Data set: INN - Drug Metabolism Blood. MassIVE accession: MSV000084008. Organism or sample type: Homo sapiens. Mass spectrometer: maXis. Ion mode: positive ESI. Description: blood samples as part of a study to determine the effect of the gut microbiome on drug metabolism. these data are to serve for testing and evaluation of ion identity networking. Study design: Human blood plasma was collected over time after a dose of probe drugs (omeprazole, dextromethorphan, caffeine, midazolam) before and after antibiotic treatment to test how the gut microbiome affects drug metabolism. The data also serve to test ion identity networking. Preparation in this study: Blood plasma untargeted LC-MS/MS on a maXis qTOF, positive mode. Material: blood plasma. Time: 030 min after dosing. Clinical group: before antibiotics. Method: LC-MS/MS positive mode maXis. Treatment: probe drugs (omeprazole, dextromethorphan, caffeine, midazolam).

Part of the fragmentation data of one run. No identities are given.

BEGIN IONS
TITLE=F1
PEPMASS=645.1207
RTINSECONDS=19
271.8808 4
315.0798 7
353.0299 100
354.0259 8
356.0378 4
375.0039 5
448.8871 4
571.0544 4
634.7964 6
645.1129 27
END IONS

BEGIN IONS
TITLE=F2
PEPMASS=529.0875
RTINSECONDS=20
236.9935 5
269.0472 9
282.9480 5
284.0297 6
301.0424 7
315.0782 10
337.0613 100
338.0634 20
359.0424 34
360.0521 8
END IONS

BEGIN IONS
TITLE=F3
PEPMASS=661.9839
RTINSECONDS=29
315.0804 14
352.8804 9
402.9613 10
402.9967 14
442.7827 10
472.7569 10
484.8158 10
528.0528 9
554.8367 9
659.9816 100
END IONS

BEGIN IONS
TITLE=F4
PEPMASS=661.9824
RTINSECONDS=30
83.0244 8
315.0813 13
359.0439 10
381.0352 12
461.9777 13
484.9653 10
565.0253 11
586.9901 8
659.9866 100
661.9914 19
END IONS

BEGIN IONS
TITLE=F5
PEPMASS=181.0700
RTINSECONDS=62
97.9674 7
110.0729 9
137.0853 14
138.0649 17
139.0635 9
141.9586 5
158.9700 8
159.9721 6
181.0693 100
END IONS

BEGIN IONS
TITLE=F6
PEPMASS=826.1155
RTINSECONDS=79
188.0655 17
203.0548 21
205.0823 10
249.0600 14
311.0000 8
398.3994 12
398.9770 9
622.0255 100
644.0198 22
674.9125 8
END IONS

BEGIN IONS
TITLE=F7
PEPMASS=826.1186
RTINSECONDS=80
188.0682 13
205.0966 37
206.0996 13
211.0966 8
243.9337 9
600.9246 10
621.9492 11
622.0327 100
623.0137 27
624.0429 12
END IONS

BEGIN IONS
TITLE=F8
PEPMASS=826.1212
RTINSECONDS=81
188.0399 6
205.0945 24
460.7598 5
511.2961 6
540.0076 6
601.9368 5
621.9717 7
622.0295 100
623.0259 23
720.4507 5
END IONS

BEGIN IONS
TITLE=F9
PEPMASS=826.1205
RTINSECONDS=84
175.0310 11
188.0700 26
205.0972 41
206.1066 6
227.0760 9
257.9858 6
560.9904 6
622.0350 100
623.0278 21
644.0208 12
END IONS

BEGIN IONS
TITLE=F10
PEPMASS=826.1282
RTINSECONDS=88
188.0720 6
205.0462 8
205.1006 27
209.0852 5
249.0532 7
249.0756 8
540.0022 7
622.0276 100
623.0320 14
648.7696 6
END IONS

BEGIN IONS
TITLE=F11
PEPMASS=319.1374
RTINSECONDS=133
140.0668 9
169.0965 18
180.0302 12
184.8779 9
239.0917 10
245.1465 13
262.1213 10
266.9263 16
301.1346 11
319.1343 100
END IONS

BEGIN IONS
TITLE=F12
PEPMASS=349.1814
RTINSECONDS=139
147.9825 6
225.9493 7
262.9873 17
263.9984 6
281.0028 7
299.0130 7
304.0173 19
324.0401 7
331.7906 10
349.1811 100
END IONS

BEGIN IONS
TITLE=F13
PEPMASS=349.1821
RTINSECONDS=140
181.0190 6
197.0110 7
244.9705 7
262.9934 14
265.9772 6
280.9972 7
304.0246 9
347.1422 6
347.1904 10
349.1821 100
END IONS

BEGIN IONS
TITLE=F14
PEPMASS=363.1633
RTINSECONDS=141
99.1165 7
221.9942 6
298.9357 7
318.2453 10
330.0211 13
338.8753 5
346.0029 12
355.7543 13
361.2386 6
363.1607 100
END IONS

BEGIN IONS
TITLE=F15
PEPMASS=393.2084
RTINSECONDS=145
171.8886 11
178.8907 7
191.0008 6
288.9763 18
294.9757 7
310.1194 11
325.9796 7
334.0193 10
354.9700 7
393.2081 100
END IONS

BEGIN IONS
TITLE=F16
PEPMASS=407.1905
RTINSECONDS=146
80.9481 58
84.0834 63
90.9799 94
191.9170 71
232.9865 69
288.2063 56
346.1214 63
367.7949 96
396.7191 54
400.2097 100
END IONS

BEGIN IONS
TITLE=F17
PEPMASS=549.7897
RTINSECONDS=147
110.0692 20
179.1044 9
296.1501 20
325.1478 15
415.2375 10
422.9659 9
430.9092 11
497.5997 9
540.7851 13
549.7913 100
END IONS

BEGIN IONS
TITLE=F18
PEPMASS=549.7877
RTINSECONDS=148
110.0724 30
175.1189 5
251.1205 5
271.0872 5
280.1269 7
296.1439 13
324.1458 10
326.9903 7
548.0600 6
549.7858 100
END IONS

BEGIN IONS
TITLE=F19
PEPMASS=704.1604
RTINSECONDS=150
138.0541 14
214.0728 12
232.0788 11
274.0920 27
275.1055 10
292.1078 11
428.2537 15
594.2979 10
644.0078 100
645.0093 38
END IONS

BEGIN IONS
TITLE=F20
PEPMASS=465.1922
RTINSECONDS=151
112.0393 13
159.0883 13
227.0210 10
262.9445 10
294.9640 9
317.0886 8
324.9959 10
340.9764 8
387.0268 14
465.1972 100
END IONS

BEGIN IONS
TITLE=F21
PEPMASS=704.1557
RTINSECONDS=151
84.0453 14
132.9941 12
138.0558 18
201.1234 19
204.0822 16
274.0910 17
292.0952 25
644.0154 100
645.0080 31
667.3964 18
END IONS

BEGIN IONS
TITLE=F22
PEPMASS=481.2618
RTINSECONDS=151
100.0068 4
131.0714 4
256.0901 4
350.8845 3
352.8101 3
378.9370 4
385.9102 3
396.9686 4
429.1713 4
481.2612 100
END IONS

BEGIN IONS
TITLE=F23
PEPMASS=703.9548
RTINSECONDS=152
138.0593 5
204.0872 7
274.0962 12
292.0969 5
474.8339 5
643.9368 5
644.0123 100
645.0165 17
646.0146 5
667.4442 6
END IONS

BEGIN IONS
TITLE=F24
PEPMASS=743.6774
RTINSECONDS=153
224.8787 10
230.0739 15
479.1630 12
479.7708 17
496.9070 11
720.7627 11
737.6729 20
737.9974 18
738.3414 21
743.6779 100
END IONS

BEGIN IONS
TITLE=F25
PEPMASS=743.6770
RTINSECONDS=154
83.0234 11
144.0563 12
169.0618 23
505.2697 17
644.0056 14
648.3062 14
654.6311 14
680.3525 31
738.6694 23
743.6722 100
END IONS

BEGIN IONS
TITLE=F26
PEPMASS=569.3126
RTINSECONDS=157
185.0887 3
238.0777 3
323.1155 3
360.8452 2
399.4363 2
443.1410 3
482.8384 3
510.9870 2
519.9210 4
569.3131 100
END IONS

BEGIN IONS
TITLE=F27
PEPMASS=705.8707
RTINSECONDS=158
173.1269 11
228.1373 11
372.6932 6
421.9183 9
491.2758 9
617.8305 7
644.0096 100
645.0199 32
646.6407 6
703.8901 7
END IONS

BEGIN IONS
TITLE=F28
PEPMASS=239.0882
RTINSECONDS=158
148.0768 9
155.9761 7
172.9955 7
239.0881 100
END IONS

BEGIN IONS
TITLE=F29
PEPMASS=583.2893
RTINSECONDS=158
218.1035 10
312.1349 10
347.6989 11
363.9319 14
386.9575 12
520.0187 11
526.2957 17
544.3021 11
555.7904 11
583.2938 100
END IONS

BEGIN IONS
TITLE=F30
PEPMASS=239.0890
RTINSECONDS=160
226.9435 7
239.0886 100
END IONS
